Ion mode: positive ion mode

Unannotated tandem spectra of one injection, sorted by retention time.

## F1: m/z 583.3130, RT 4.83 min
m/e	INTENSITY
583.3107	1.000
171.1365	0.255
581.3212	0.150
395.1928	0.101
199.1312	0.097
580.3152	0.076
133.0890	0.071
581.3651	0.071
580.8400	0.069
125.0983	0.063
215.1298	0.058
216.1307	0.040
285.1562	0.039
171.1019	0.037
211.0964	0.036
181.1232	0.035
491.3336	0.034
563.8392	0.034
123.0414	0.033
227.1293	0.033
321.2387	0.033
569.2984	0.033
567.3130	0.032
185.1148	0.028
221.1373	0.028
437.2137	0.028
207.0515	0.027
89.0567	0.026
187.1264	0.026
318.2060	0.026
163.0790	0.026
193.0785	0.026
99.0446	0.025
167.0955	0.025
141.0918	0.024
396.1953	0.024

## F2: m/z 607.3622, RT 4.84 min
m/e	INTENSITY
607.3652	1.000
605.3344	0.344
605.8325	0.217
605.3940	0.124
199.1314	0.107
177.1081	0.077
604.3348	0.077
604.3868	0.059
171.1357	0.055
587.3362	0.050
365.2292	0.043
151.1177	0.042
604.4396	0.041
605.2606	0.040
109.0990	0.039
265.1534	0.039
215.1265	0.039
563.3221	0.038
155.1094	0.037
125.0945	0.036
589.3286	0.035
187.1092	0.033
185.1160	0.032
411.2445	0.032
581.3226	0.032
304.1621	0.031
495.7734	0.031
576.3435	0.031
604.8247	0.031
534.3344	0.030
283.1639	0.029
173.1324	0.028
211.1005	0.027
321.1999	0.027
553.2521	0.027
214.1262	0.026

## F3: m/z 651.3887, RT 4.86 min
m/e	INTENSITY
651.3929	1.000
649.3600	0.416
649.8674	0.339
199.1332	0.113
648.3774	0.098
648.3568	0.083
215.1292	0.076
409.2144	0.073
648.8512	0.065
247.1297	0.060
189.1036	0.059
541.8008	0.055
227.1328	0.053
239.1326	0.049
633.3892	0.049
171.1362	0.046
293.2036	0.046
335.1832	0.045
449.2417	0.045
649.4488	0.044
171.1040	0.043
183.0963	0.043
235.1328	0.042
441.9817	0.041
476.7571	0.040
556.9804	0.040
647.8821	0.040
199.0934	0.039
380.2763	0.039
131.0845	0.038
631.8805	0.038
193.1236	0.037
465.2111	0.037
334.1782	0.036
495.1542	0.036
508.2756	0.036

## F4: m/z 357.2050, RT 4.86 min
m/e	INTENSITY
357.2043	1.000
355.2802	0.197
245.0739	0.155
95.0849	0.146
165.0185	0.146
195.1010	0.124
121.0627	0.115
226.2192	0.115
183.1117	0.112
91.0587	0.103
341.1220	0.103
171.1164	0.100
340.2787	0.097
206.1089	0.091
223.0270	0.091
223.1359	0.091
266.0693	0.091
133.1189	0.088
116.0716	0.085
184.0735	0.085
324.2500	0.085
355.1768	0.085
149.1363	0.079
207.1166	0.079
253.1638	0.079
328.1519	0.079
106.0802	0.076
203.0016	0.076
264.1527	0.073
153.0218	0.070
194.1604	0.070
263.9182	0.070
268.0651	0.070
151.1070	0.067
321.1038	0.067
180.0692	0.064

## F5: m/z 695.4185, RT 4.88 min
m/e	INTENSITY
695.4127	1.000
693.3875	0.712
693.8835	0.326
692.3883	0.312
692.8781	0.312
215.1300	0.206
273.1288	0.119
684.4257	0.101
133.0857	0.092
171.1389	0.092
199.1342	0.083
184.0693	0.081
509.2285	0.081
506.3308	0.072
171.1050	0.069
691.3792	0.069
510.2473	0.065
250.1669	0.062
178.1245	0.060
412.2263	0.060
674.4122	0.060
239.1644	0.059
677.4479	0.059
415.2589	0.057
516.7752	0.056
530.2413	0.056
537.4495	0.056
597.7744	0.056
691.4689	0.054
197.1180	0.053
580.3104	0.053
152.0847	0.051
207.1008	0.051
283.1872	0.051
421.7051	0.051
548.8000	0.051

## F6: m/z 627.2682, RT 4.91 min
m/e	INTENSITY
627.2691	1.000
624.0353	0.807
625.3187	0.376
625.3602	0.310
227.1250	0.238
439.1692	0.219
453.1728	0.190
199.1355	0.182
227.0597	0.164
624.3391	0.153
624.3743	0.153
623.0336	0.144
245.0694	0.134
625.0509	0.130
625.0140	0.120
542.0081	0.113
301.0890	0.111
440.1711	0.105
624.8560	0.103
593.2784	0.102
177.1129	0.096
213.1102	0.094
612.3533	0.094
215.1254	0.085
83.0488	0.083
179.1105	0.083
177.1323	0.082
276.9320	0.080
323.2557	0.080
395.9782	0.080
611.3364	0.080
624.2916	0.079
285.0979	0.076
471.1952	0.074
607.4397	0.074
620.3886	0.074

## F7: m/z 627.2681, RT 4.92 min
m/e	INTENSITY
627.2698	1.000
624.0339	0.854
625.3170	0.259
439.1741	0.188
624.2993	0.186
440.1619	0.172
625.0306	0.168
215.1253	0.158
624.3356	0.156
227.1298	0.154
453.1682	0.123
229.1440	0.111
607.8661	0.111
171.1003	0.107
624.8740	0.105
624.0892	0.103
624.8289	0.101
253.1383	0.095
421.2499	0.095
99.0441	0.093
141.1293	0.085
285.1006	0.083
366.1875	0.083
210.0463	0.081
283.1085	0.081
568.3350	0.079
598.3370	0.079
625.2497	0.079
300.1897	0.077
360.0271	0.077
517.8825	0.077
193.1237	0.075
327.2482	0.075
425.1920	0.075
451.2319	0.075
457.9984	0.075

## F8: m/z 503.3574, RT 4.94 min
m/e	INTENSITY
503.3528	1.000
501.2950	0.272
501.3416	0.116
133.0868	0.114
373.1859	0.098
219.0821	0.085
177.1013	0.083
321.1794	0.081
341.2203	0.081
143.0743	0.079
353.1835	0.077
387.2090	0.077
393.2337	0.077
139.0993	0.073
203.1102	0.073
171.1178	0.071
272.1806	0.071
347.2176	0.069
467.2743	0.069
255.1137	0.067
83.0502	0.065
151.1130	0.065
186.0974	0.065
264.1103	0.065
497.2342	0.065
129.0516	0.063
191.1491	0.063
217.1074	0.063
487.3664	0.063
317.1738	0.061
483.2910	0.061
500.2815	0.061
135.0824	0.059
261.1499	0.057
269.1598	0.057
272.9965	0.057

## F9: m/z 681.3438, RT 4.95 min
m/e	INTENSITY
681.3474	1.000
679.4578	0.847
679.3285	0.393
679.4000	0.384
678.3651	0.231
678.3970	0.209
215.1304	0.200
605.3438	0.193
678.8869	0.179
125.0927	0.167
493.2500	0.155
677.3639	0.151
183.0936	0.146
199.1320	0.134
585.8356	0.134
677.8773	0.134
663.3398	0.127
655.4000	0.125
622.3354	0.122
673.8736	0.118
643.4007	0.108
646.3795	0.108
163.1104	0.104
196.1220	0.101
299.1712	0.101
177.1125	0.099
185.1187	0.099
173.1330	0.096
608.2421	0.096
364.2224	0.094
471.2367	0.094
486.2395	0.094
519.3135	0.094
239.1688	0.092
242.0949	0.089
320.9845	0.089

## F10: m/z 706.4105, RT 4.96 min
m/e	INTENSITY
706.4104	1.000
703.3610	0.264
215.1275	0.252
704.4433	0.235
703.4127	0.234
704.3954	0.210
239.1578	0.150
682.3886	0.111
199.1325	0.109
184.0701	0.107
704.8757	0.100
181.1313	0.096
262.1439	0.091
703.9006	0.085
693.3737	0.082
702.3599	0.082
626.3346	0.080
213.1149	0.078
234.0952	0.076
575.3448	0.076
677.9084	0.076
279.1532	0.074
392.2647	0.074
151.1249	0.072
327.1797	0.072
329.1429	0.071
627.3544	0.071
277.2151	0.069
364.1479	0.069
363.2294	0.067
359.2040	0.065
363.1802	0.065
376.1891	0.065
535.2878	0.063
694.3909	0.063
228.1890	0.062

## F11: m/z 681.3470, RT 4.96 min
m/e	INTENSITY
679.4529	1.000
681.3477	0.720
215.1270	0.578
679.3358	0.439
133.0844	0.301
678.4087	0.274
184.0713	0.248
323.2640	0.245
239.1722	0.230
199.1332	0.207
677.9016	0.207
678.3665	0.203
303.1800	0.201
678.8917	0.177
491.2990	0.171
171.0995	0.168
201.1471	0.168
677.3590	0.168
321.2368	0.165
335.2231	0.162
677.3954	0.159
619.3936	0.153
673.3772	0.153
121.0955	0.147
678.2717	0.147
651.4193	0.145
89.0602	0.142
291.1827	0.142
213.1548	0.136
475.2477	0.127
491.2606	0.127
243.1688	0.124
315.1140	0.121
561.8480	0.121
320.1611	0.118
251.0814	0.115

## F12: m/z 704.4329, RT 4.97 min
m/e	INTENSITY
702.4160	1.000
701.4075	0.879
701.9116	0.813
697.3961	0.747
241.1394	0.736
478.3142	0.736
215.1255	0.725
199.1394	0.703
702.8937	0.703
239.1605	0.615
401.2111	0.571
249.1021	0.560
459.2548	0.527
700.4052	0.527
133.0990	0.516
701.3644	0.505
259.1610	0.495
449.2270	0.483
243.2147	0.472
588.8719	0.472
643.3696	0.472
700.8710	0.450
87.0497	0.439
627.3350	0.439
628.4354	0.439
281.1815	0.428
480.2884	0.428
702.3419	0.417
528.2951	0.407
571.2538	0.407
155.1148	0.396
255.1416	0.396
178.1238	0.385
303.1787	0.385
479.2671	0.385
245.1431	0.374

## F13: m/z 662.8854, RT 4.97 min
m/e	INTENSITY
662.8804	1.000
659.3760	0.640
660.3961	0.552
227.1255	0.508
415.2323	0.346
660.8687	0.316
133.0826	0.272
199.1377	0.268
215.1264	0.268
437.2419	0.265
471.2622	0.243
580.8412	0.243
643.3546	0.235
201.1081	0.224
605.3252	0.224
606.3253	0.217
600.3261	0.191
661.2864	0.184
109.0958	0.173
581.3099	0.173
171.0969	0.169
402.2254	0.169
89.0584	0.165
185.1176	0.165
189.1268	0.165
161.0994	0.162
642.3729	0.162
641.9142	0.158
153.0937	0.154
181.2232	0.151
624.2993	0.151
562.8103	0.147
149.0922	0.143
425.2453	0.143
569.8311	0.143
184.0735	0.140

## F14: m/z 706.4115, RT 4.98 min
m/e	INTENSITY
706.4080	1.000
703.4117	0.333
215.1258	0.315
704.3799	0.242
703.9078	0.238
199.1343	0.215
184.0761	0.130
352.6995	0.126
239.1588	0.122
321.2397	0.112
81.0703	0.110
453.1967	0.106
627.3503	0.106
635.3652	0.104
393.2270	0.101
619.8404	0.101
702.4165	0.099
233.1372	0.095
548.3245	0.093
245.1406	0.091
352.1761	0.091
359.2303	0.089
189.1173	0.083
289.1056	0.083
587.8321	0.083
686.3845	0.083
143.0821	0.081
193.1285	0.081
525.7282	0.081
167.1054	0.077
177.0944	0.077
380.2753	0.077
565.8384	0.077
277.2161	0.075
623.3605	0.075
633.3065	0.075

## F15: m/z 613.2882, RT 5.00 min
m/e	INTENSITY
613.2891	1.000
425.1838	0.474
611.3088	0.465
597.3452	0.240
611.3912	0.237
263.0850	0.226
227.0605	0.224
610.3347	0.209
453.1867	0.191
89.0588	0.157
227.1309	0.140
610.2921	0.140
593.3227	0.124
426.1878	0.122
209.0401	0.115
131.0880	0.111
245.0696	0.104
82.0744	0.100
199.1438	0.100
413.2500	0.097
592.3558	0.097
213.0464	0.095
83.0868	0.093
133.1065	0.093
609.8277	0.091
373.2233	0.089
95.0491	0.084
435.1924	0.084
301.1016	0.080
356.2215	0.080
455.1867	0.080
469.2308	0.078
229.0527	0.075
423.2357	0.075
217.0749	0.073
355.2382	0.073

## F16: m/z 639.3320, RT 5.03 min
m/e	INTENSITY
639.3381	1.000
637.3393	0.635
215.1268	0.373
636.3737	0.362
635.4379	0.246
636.8409	0.191
159.1149	0.188
199.1388	0.166
437.1829	0.163
636.4443	0.138
197.1081	0.135
145.1031	0.124
635.9058	0.124
629.3885	0.122
89.0600	0.113
408.3325	0.108
635.3536	0.108
133.0850	0.105
361.2008	0.102
109.0993	0.091
429.2516	0.091
471.6617	0.091
499.2902	0.091
563.3337	0.091
622.9017	0.091
235.0978	0.088
309.2115	0.086
396.2288	0.086
555.8194	0.086
605.8679	0.086
217.1396	0.083
265.1443	0.083
307.0935	0.083
139.0773	0.080
163.1110	0.080
189.1206	0.080

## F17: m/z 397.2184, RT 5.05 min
m/e	INTENSITY
397.2190	1.000
221.1473	0.201
395.2372	0.183
281.1377	0.150
227.1295	0.111
395.1973	0.111
109.1130	0.102
153.0251	0.099
263.2062	0.090
199.1874	0.087
237.0800	0.087
284.1966	0.087
349.2012	0.087
91.0545	0.084
95.0516	0.084
83.0883	0.081
139.0722	0.081
314.2094	0.081
99.0479	0.078
217.0734	0.078
291.1976	0.078
347.1743	0.078
350.2076	0.078
376.1981	0.075
327.1164	0.072
329.2847	0.072
378.6861	0.072
382.2773	0.072
153.0871	0.069
218.1577	0.069
223.0924	0.069
259.1979	0.069
207.0525	0.066
380.3084	0.066
381.0965	0.066
391.1508	0.066

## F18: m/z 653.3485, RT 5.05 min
m/e	INTENSITY
651.3671	1.000
650.3882	0.483
199.1286	0.241
101.0584	0.203
401.2233	0.203
125.0962	0.198
215.1230	0.194
323.2499	0.194
437.1854	0.194
469.1464	0.190
483.2831	0.185
503.2844	0.181
493.2363	0.177
99.0419	0.172
269.1395	0.172
337.2296	0.172
617.1313	0.172
635.3577	0.172
280.1408	0.168
131.0683	0.164
184.0724	0.164
633.8841	0.164
178.1336	0.159
265.1472	0.155
285.1819	0.155
637.4016	0.155
455.1906	0.147
494.2336	0.147
111.0935	0.142
247.2293	0.142
465.2442	0.142
450.2153	0.138
563.2941	0.138
205.1245	0.134
355.2503	0.134
483.3751	0.134

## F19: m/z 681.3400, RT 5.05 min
m/e	INTENSITY
681.3464	1.000
679.4656	0.207
679.3976	0.164
678.3877	0.120
678.8975	0.105
133.0851	0.072
679.3345	0.062
101.0608	0.055
227.1236	0.054
678.4487	0.050
184.0732	0.048
199.1332	0.047
677.8914	0.047
437.2332	0.045
215.1261	0.043
267.1163	0.043
375.1975	0.040
363.6938	0.038
494.2413	0.036
211.0672	0.035
397.2227	0.035
337.2658	0.034
357.1647	0.033
357.2045	0.033
622.3535	0.033
653.3848	0.033
493.2719	0.030
649.4078	0.029
365.1913	0.028
216.1318	0.028
662.8574	0.028
125.1340	0.027
131.0844	0.027
226.1122	0.027
288.2478	0.026
536.8416	0.026

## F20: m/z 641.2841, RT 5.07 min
m/e	INTENSITY
641.2840	1.000
453.1808	0.522
227.1257	0.406
245.0694	0.245
639.3442	0.171
227.0575	0.170
454.1868	0.165
209.0462	0.146
638.3224	0.113
199.1311	0.111
263.0783	0.110
638.3660	0.103
171.1011	0.100
301.0976	0.087
228.1297	0.085
246.0696	0.078
415.1666	0.075
215.1295	0.074
157.0838	0.069
107.0833	0.068
625.3205	0.066
351.2209	0.064
455.1902	0.064
472.1784	0.064
289.2003	0.062
259.1612	0.058
285.0981	0.058
283.0924	0.054
397.1547	0.054
323.2586	0.052
639.4730	0.052
167.0729	0.050
184.0753	0.050
366.1944	0.050
189.0428	0.049
471.1783	0.048

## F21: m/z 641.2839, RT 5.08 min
m/e	INTENSITY
641.2853	1.000
453.1786	0.400
227.1291	0.334
245.0673	0.222
227.0599	0.207
639.3235	0.177
639.3720	0.161
301.0945	0.125
228.1302	0.120
454.1873	0.117
455.2310	0.101
638.3452	0.098
177.1104	0.093
263.0839	0.088
471.1962	0.073
472.1910	0.071
638.4312	0.068
199.1355	0.067
95.0860	0.065
215.1220	0.065
179.1057	0.059
323.2610	0.058
397.2241	0.058
246.0755	0.057
620.3795	0.057
285.1061	0.056
213.1097	0.053
638.8619	0.053
209.0436	0.052
355.1629	0.052
415.1652	0.052
637.3997	0.052
293.1589	0.051
437.2485	0.051
89.0591	0.050
221.2325	0.049

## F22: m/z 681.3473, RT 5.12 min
m/e	INTENSITY
679.4576	1.000
681.3438	0.930
678.3951	0.150
679.3393	0.149
184.0733	0.128
215.1234	0.115
678.9052	0.110
678.4432	0.082
664.9048	0.069
677.4407	0.067
453.1781	0.059
661.3857	0.056
189.1131	0.055
493.2444	0.052
227.0634	0.050
661.4263	0.049
677.8978	0.049
109.1051	0.048
353.2183	0.047
365.2339	0.047
547.2866	0.046
397.2220	0.045
510.2546	0.045
538.7287	0.044
602.8638	0.044
643.3427	0.044
613.3080	0.043
447.3008	0.042
123.0847	0.041
386.1992	0.041
645.4221	0.041
662.3600	0.041

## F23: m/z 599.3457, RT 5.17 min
m/e	INTENSITY
597.3191	1.000
596.3336	0.833
227.1312	0.564
215.1260	0.548
581.3257	0.425
355.2092	0.360
133.0838	0.355
597.4039	0.339
185.1544	0.328
155.1076	0.312
487.2457	0.269
453.2421	0.258
597.7990	0.253
597.8369	0.247
171.1358	0.242
207.1408	0.242
415.2330	0.237
596.4344	0.226
588.8560	0.220
189.1116	0.215
482.2390	0.210
303.1758	0.204
169.1146	0.199
391.2404	0.199
498.2708	0.199
595.9890	0.199
596.9608	0.199
79.0549	0.188
411.2354	0.188
177.0890	0.183
299.1551	0.183
344.2582	0.183
407.6964	0.183
213.1073	0.177
503.3024	0.177
594.3610	0.177

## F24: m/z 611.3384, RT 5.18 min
m/e	INTENSITY
611.3397	1.000
609.3342	0.161
215.1264	0.120
428.3626	0.098
89.0614	0.087
597.3437	0.086
95.0849	0.082
125.0934	0.082
427.3480	0.078
409.2193	0.077
423.2394	0.073
455.2181	0.068
119.0854	0.062
213.1538	0.062
365.1921	0.062
177.1140	0.061
145.0156	0.059
427.2322	0.057
199.1364	0.056
608.3022	0.056
147.1175	0.054
241.1524	0.054
387.2125	0.054
608.3423	0.054
181.0458	0.053
602.8633	0.053
397.2236	0.051
424.2286	0.050
401.2408	0.049
520.7969	0.049
557.4246	0.048
155.1070	0.046
197.1157	0.046
405.1854	0.046
601.3237	0.046
607.8422	0.046

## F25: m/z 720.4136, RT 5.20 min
m/e	INTENSITY
720.4093	1.000
215.1289	0.561
718.3995	0.425
717.4146	0.373
227.1281	0.277
718.9118	0.277
184.0736	0.275
408.3102	0.214
107.0802	0.185
699.3885	0.179
383.2423	0.159
321.1212	0.156
209.1142	0.150
125.0001	0.147
409.2245	0.139
561.7986	0.139
299.1674	0.133
207.1325	0.130
618.8550	0.130
395.2222	0.127
321.2440	0.124
239.1595	0.121
487.2492	0.121
556.8033	0.121
125.0960	0.118
365.2199	0.118
396.1608	0.118
203.1154	0.116
705.3784	0.116
264.0795	0.113
334.2078	0.113
608.3396	0.110
699.4411	0.110
718.8707	0.107
341.1767	0.104
717.9256	0.104

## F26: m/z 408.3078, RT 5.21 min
m/e	INTENSITY
408.3058	1.000
354.6552	0.072
347.0889	0.068
329.1965	0.063
229.0469	0.061
364.2580	0.061
124.1142	0.059
213.0647	0.059
341.0696	0.059
244.9251	0.057
387.6935	0.057
325.1862	0.055
377.7294	0.055
331.1640	0.052
159.1115	0.048
357.2115	0.048
406.2396	0.048
126.1004	0.046
373.2019	0.046
249.1203	0.044
310.0312	0.044
110.1014	0.042
234.1172	0.042
245.0129	0.042
257.0354	0.042
263.2580	0.042
285.1417	0.042
327.2636	0.042
363.1718	0.042
388.1677	0.042
181.0991	0.041
194.1143	0.041
209.1167	0.041
211.0268	0.041
272.1549	0.041
123.0408	0.039

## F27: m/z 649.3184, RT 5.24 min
m/e	INTENSITY
649.3210	1.000
647.3935	0.211
646.3660	0.109
646.8577	0.100
646.4249	0.091
215.1321	0.072
199.1403	0.057
157.1234	0.051
633.3676	0.049
628.3795	0.048
119.0863	0.045
249.1081	0.045
646.3298	0.045
213.1123	0.044
233.0704	0.042
632.4017	0.042
335.2165	0.040
615.4035	0.040
521.3057	0.040
634.3866	0.040
109.1003	0.038
171.1027	0.038
155.1138	0.036
579.3389	0.036
632.3531	0.035
139.1134	0.034
337.1020	0.034
277.2094	0.032
104.0714	0.032
175.0738	0.032
177.1124	0.032
289.1793	0.032
321.2413	0.032
323.2567	0.032
347.2069	0.032
475.2284	0.032

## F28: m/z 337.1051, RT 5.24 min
m/e	INTENSITY
337.1020	1.000
335.2243	0.688
335.1917	0.220
328.1757	0.137
156.9957	0.134
279.2309	0.110
207.0597	0.107
225.0972	0.103
111.0740	0.100
83.0851	0.096
252.1404	0.096
141.0971	0.093
313.1314	0.093
151.0108	0.089
309.1573	0.089
320.6616	0.089
323.1628	0.086
232.1286	0.082
142.0872	0.079
199.0644	0.076
222.0907	0.076
247.1490	0.076
135.1100	0.072
321.2438	0.072
209.0420	0.069
217.1604	0.069
198.0978	0.065
181.1275	0.062
193.1618	0.058
303.2292	0.058
319.2951	0.058
335.1273	0.058
143.9720	0.055
161.1302	0.055
277.1822	0.055
287.0582	0.055

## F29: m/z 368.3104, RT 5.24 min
m/e	INTENSITY
106.0870	1.000
268.2607	0.224
88.0764	0.209
145.1001	0.185
366.2238	0.155
95.0848	0.151
321.2023	0.130
113.0960	0.112
313.9420	0.112
358.2367	0.112
161.0960	0.103
165.1664	0.097
263.1310	0.097
266.1088	0.097
341.1777	0.094
263.0649	0.091
274.1246	0.091
352.2727	0.088
238.1230	0.085
253.1433	0.085
88.0599	0.082
99.0871	0.082
135.0809	0.082
233.0706	0.079
249.1283	0.079
157.1027	0.076
165.1300	0.076
186.9574	0.076
317.2366	0.076
325.1134	0.076
245.2216	0.073
308.2523	0.073
351.2169	0.073
109.1042	0.070
123.1092	0.070
256.2438	0.070

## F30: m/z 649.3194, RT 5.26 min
m/e	INTENSITY
649.3209	1.000
647.3752	0.387
646.4269	0.231
461.2227	0.168
646.8588	0.123
89.0607	0.108
323.2714	0.104
629.4146	0.104
249.1100	0.100
646.3522	0.100
165.0759	0.098
325.1966	0.098
155.1030	0.094
241.1466	0.084
321.2447	0.084
95.0823	0.082
227.1218	0.076
399.2364	0.074
246.0788	0.072
259.1831	0.072
497.3621	0.072
335.2245	0.070
459.2716	0.070
485.2951	0.068
123.1100	0.067
151.1237	0.067
159.0984	0.067
445.3002	0.067
633.3440	0.067
232.1327	0.065
367.2126	0.065
431.2153	0.065
512.2943	0.065
149.1354	0.063
321.6577	0.063
259.0722	0.061

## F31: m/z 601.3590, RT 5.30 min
m/e	INTENSITY
599.3741	1.000
583.3445	0.219
227.1189	0.180
415.2295	0.180
133.0840	0.154
215.1262	0.152
425.3515	0.152
598.3145	0.137
255.1673	0.135
89.0579	0.132
565.3521	0.130
441.2480	0.124
597.8472	0.111
191.1054	0.106
409.2497	0.104
397.2321	0.102
189.0495	0.098
199.1325	0.098
253.1391	0.098
403.2213	0.093
274.1073	0.091
319.2258	0.091
538.3187	0.091
567.3183	0.091
444.3417	0.089
493.2748	0.089
592.8591	0.089
401.2090	0.085
209.1404	0.082
265.1853	0.082
427.1911	0.082
555.3167	0.082
289.2030	0.078
519.8105	0.078
582.8013	0.078
125.1041	0.076

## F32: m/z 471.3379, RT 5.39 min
m/e	INTENSITY
453.3382	1.000
469.3210	0.900
469.2693	0.634
435.3199	0.517
369.1434	0.395
351.1286	0.328
428.1817	0.295
285.1894	0.272
107.0847	0.261
468.3064	0.261
147.1164	0.256
241.1572	0.239
433.2729	0.239
405.1549	0.222
324.2703	0.217
157.0534	0.206
99.0835	0.194
95.0845	0.189
213.1335	0.189
455.3029	0.183
457.2716	0.178
255.9727	0.172
259.1751	0.172
286.2195	0.172
289.1769	0.172
102.0734	0.167
144.0679	0.167
295.1610	0.167
199.2012	0.161
320.6920	0.161
427.3430	0.161
146.0891	0.156
279.2376	0.156
260.0595	0.150
373.0298	0.150
207.1799	0.144

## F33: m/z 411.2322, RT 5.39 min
m/e	INTENSITY
411.2358	1.000
393.2529	0.129
338.1987	0.122
125.1360	0.119
130.0436	0.100
405.1609	0.100
99.0466	0.094
259.0806	0.094
387.1740	0.094
368.3058	0.091
409.1313	0.088
281.2447	0.085
409.2655	0.085
313.2609	0.081
139.0722	0.078
232.0297	0.078
305.1307	0.078
225.0451	0.075
388.1687	0.075
408.7097	0.075
163.0727	0.072
181.0005	0.072
227.1832	0.069
108.0522	0.066
221.1531	0.066
278.2254	0.066
303.2312	0.066
325.2562	0.066
406.1608	0.066
89.0554	0.063
109.1054	0.063
168.1126	0.063
229.0751	0.063
237.1071	0.063
312.0856	0.063
355.1446	0.063

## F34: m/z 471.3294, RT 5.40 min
m/e	INTENSITY
471.3317	1.000
469.3102	0.209
405.1617	0.130
428.1735	0.110
351.1320	0.078
127.1108	0.072
468.2558	0.066
468.3037	0.053
241.2004	0.042
453.3398	0.041
137.1421	0.039
468.7930	0.039
327.2293	0.037
451.2375	0.036
275.1715	0.035
137.0950	0.034
203.1236	0.034
325.0433	0.034
425.3214	0.034
429.1797	0.034
369.2035	0.034
338.1944	0.031
315.1858	0.030
375.1560	0.029
117.0886	0.028
328.2016	0.028
386.1968	0.028
215.1302	0.027
311.2243	0.027
371.2076	0.027
388.1716	0.027
410.1685	0.027
291.1342	0.026
352.1266	0.026
155.1093	0.025
213.0540	0.025

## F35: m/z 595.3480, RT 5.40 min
m/e	INTENSITY
595.3434	1.000
593.3312	0.374
592.3686	0.293
143.1081	0.117
592.7971	0.108
275.1270	0.094
592.8669	0.089
253.1351	0.087
217.0130	0.073
225.1516	0.073
87.0505	0.072
171.1368	0.070
227.1266	0.068
261.2116	0.065
407.2622	0.063
189.1168	0.059
279.2240	0.059
427.2101	0.059
81.0697	0.058
374.2960	0.058
584.8825	0.058
121.0657	0.056
469.2444	0.056
233.1193	0.054
293.1613	0.054
535.9777	0.054
212.1521	0.052
409.2259	0.052
521.8038	0.052
557.3698	0.052
561.3867	0.052
592.4771	0.052
199.1301	0.051
408.2319	0.051
483.7198	0.051
99.0820	0.049

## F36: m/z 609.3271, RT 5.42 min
m/e	INTENSITY
609.3223	1.000
607.3434	0.137
421.2221	0.101
211.0948	0.098
211.1676	0.077
323.2586	0.064
133.0871	0.061
233.1408	0.061
89.0583	0.060
215.1250	0.060
571.3408	0.056
607.4028	0.054
183.1034	0.053
437.2150	0.050
591.3595	0.048
114.1523	0.046
515.3447	0.039
125.0988	0.037
606.8298	0.037
153.0949	0.036
199.1313	0.036
443.1846	0.036
441.3112	0.035
606.3158	0.034
135.0759	0.033
177.1151	0.033
209.0535	0.033
438.2088	0.033
605.9901	0.033
539.1754	0.031
606.4010	0.031
191.0805	0.030
208.0663	0.030
283.1527	0.030
543.7732	0.030
589.4017	0.030

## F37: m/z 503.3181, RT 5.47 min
m/e	INTENSITY
503.3188	1.000
501.2837	0.210
501.3210	0.210
500.7722	0.120
441.3273	0.107
469.2738	0.096
199.1337	0.094
347.1808	0.094
485.2461	0.094
328.2488	0.088
305.2867	0.081
331.2491	0.081
347.2874	0.081
364.2050	0.077
133.0813	0.074
247.1346	0.072
163.0909	0.070
185.1333	0.070
209.1274	0.070
213.1559	0.070
388.2573	0.070
171.1430	0.068
249.1450	0.068
368.1627	0.066
389.2391	0.066
457.2973	0.066
81.0675	0.063
123.0581	0.063
170.0972	0.063
318.2145	0.061
331.1779	0.061
350.1762	0.061
191.1446	0.059
449.3281	0.059
125.0911	0.057
130.0757	0.057

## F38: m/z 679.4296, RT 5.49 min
m/e	INTENSITY
679.4241	1.000
677.3972	0.383
676.3638	0.306
676.4069	0.225
676.8898	0.198
677.8900	0.192
184.0740	0.180
677.4589	0.166
321.2412	0.121
675.8851	0.119
677.3177	0.119
437.3020	0.111
199.1370	0.103
215.1250	0.095
133.0842	0.093
177.1155	0.085
360.2427	0.085
457.3267	0.083
665.4559	0.083
377.2258	0.077
441.2324	0.077
227.1319	0.075
428.2583	0.075
461.2977	0.075
245.1580	0.073
367.2556	0.073
394.2397	0.071
569.3134	0.071
235.1638	0.069
359.0412	0.069
505.8186	0.069
549.3308	0.069
561.3242	0.069
577.4395	0.069
677.0470	0.069
246.1567	0.067

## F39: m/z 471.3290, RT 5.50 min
m/e	INTENSITY
471.3287	1.000
469.3142	0.206
387.1503	0.064
405.1610	0.041
468.3058	0.034
275.1938	0.030
468.7917	0.030
187.1170	0.028
127.1161	0.026
373.2137	0.026
392.1685	0.026
351.2635	0.024
351.1351	0.024
245.1388	0.023
341.1913	0.022
141.0710	0.021
142.1274	0.021
221.0763	0.021
249.1460	0.021
469.0993	0.021
407.2380	0.021
428.2290	0.021
161.0616	0.020
310.2082	0.020
325.2616	0.020
299.1812	0.019
453.3178	0.019
178.1104	0.019
452.7448	0.019
469.7921	0.019
93.0714	0.018
328.2231	0.018
446.2055	0.018
133.0840	0.017
272.2298	0.017
410.1634	0.017

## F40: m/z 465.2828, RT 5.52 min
m/e	INTENSITY
465.2776	1.000
427.3091	0.114
463.2658	0.114
463.3045	0.096
217.1612	0.070
462.5108	0.070
429.2762	0.068
462.7644	0.067
323.2517	0.063
87.0451	0.061
221.0816	0.058
270.0478	0.056
277.1955	0.056
453.8370	0.056
157.0971	0.054
99.0812	0.053
447.0039	0.053
373.2377	0.051
445.2854	0.051
116.0718	0.049
263.1968	0.049
293.1063	0.049
355.1689	0.049
450.3279	0.049
326.2928	0.047
444.1648	0.047
189.0407	0.046
215.1226	0.046
307.2702	0.046
312.7701	0.046
363.1962	0.046
186.1305	0.044
321.2775	0.044
323.0820	0.044
325.2621	0.044
381.3056	0.044
